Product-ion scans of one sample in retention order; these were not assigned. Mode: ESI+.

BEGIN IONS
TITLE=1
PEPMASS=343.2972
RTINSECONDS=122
183.171 500
240.228 999
240.254 500
282.269 250
284.268 250
326.967 250
END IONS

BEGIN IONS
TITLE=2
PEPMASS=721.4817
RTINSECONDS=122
177.110 112
184.068 999
185.071 223
185.090 112
186.076 56
337.235 56
580.516 167
580.526 56
597.441 56
597.482 112
597.503 112
719.269 56
END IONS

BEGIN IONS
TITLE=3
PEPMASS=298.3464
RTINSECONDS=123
57.069 14
59.989 14
61.010 57
69.069 14
71.085 14
75.025 43
97.021 14
103.023 14
115.033 14
116.054 29
119.034 43
134.062 14
136.061 999
145.025 29
END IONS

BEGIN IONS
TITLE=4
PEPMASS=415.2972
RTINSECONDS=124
45.034 375
85.026 187
87.032 187
89.061 562
107.085 187
109.093 187
119.083 937
133.081 375
177.108 187
254.273 187
295.235 187
312.271 937
312.281 999
312.313 375
END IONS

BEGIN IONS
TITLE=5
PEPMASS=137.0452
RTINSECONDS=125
55.027 333
77.037 333
92.022 333
92.046 333
94.032 333
94.040 666
94.048 333
110.013 333
110.033 666
119.035 999
120.035 999
END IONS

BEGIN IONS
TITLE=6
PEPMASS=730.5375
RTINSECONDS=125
86.096 10
184.070 999
494.314 10
589.530 44
730.544 748
END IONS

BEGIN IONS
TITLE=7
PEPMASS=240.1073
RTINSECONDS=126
44.049 500
45.033 500
57.068 500
59.045 500
86.031 500
91.051 500
98.956 999
98.970 500
109.036 500
110.033 500
114.117 500
114.126 500
126.055 500
130.072 500
END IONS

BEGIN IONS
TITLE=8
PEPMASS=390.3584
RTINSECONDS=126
70.062 164
74.056 164
88.071 164
89.060 164
98.089 164
166.101 164
266.997 164
292.299 937
298.314 656
312.132 656
312.147 656
342.323 164
342.346 164
390.363 999
END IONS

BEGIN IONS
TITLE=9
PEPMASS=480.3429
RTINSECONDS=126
104.109 999
181.033 250
184.076 500
240.089 250
339.236 250
339.277 500
END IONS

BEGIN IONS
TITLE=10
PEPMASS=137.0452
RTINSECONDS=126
53.033 262
55.028 500
66.042 262
67.028 262
77.040 500
79.050 262
82.039 500
82.048 262
92.027 500
94.036 500
110.035 761
119.035 999
120.046 262
137.043 999
END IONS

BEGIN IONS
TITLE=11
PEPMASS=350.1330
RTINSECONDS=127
45.037 139
84.052 70
85.026 70
89.059 139
96.058 209
110.033 70
173.070 139
185.071 70
200.063 70
200.075 70
218.094 999
266.127 70
288.253 70
END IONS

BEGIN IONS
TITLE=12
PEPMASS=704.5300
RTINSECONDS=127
124.998 13
184.072 999
185.075 62
563.481 14
563.518 11
704.524 342
END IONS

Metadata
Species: Homo sapiens
Mass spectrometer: ABI Sciex 6600 TripleTOF
Strain: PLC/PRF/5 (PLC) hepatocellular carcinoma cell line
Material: Cultured cells
Genotype: circLARP2 knockout
Sample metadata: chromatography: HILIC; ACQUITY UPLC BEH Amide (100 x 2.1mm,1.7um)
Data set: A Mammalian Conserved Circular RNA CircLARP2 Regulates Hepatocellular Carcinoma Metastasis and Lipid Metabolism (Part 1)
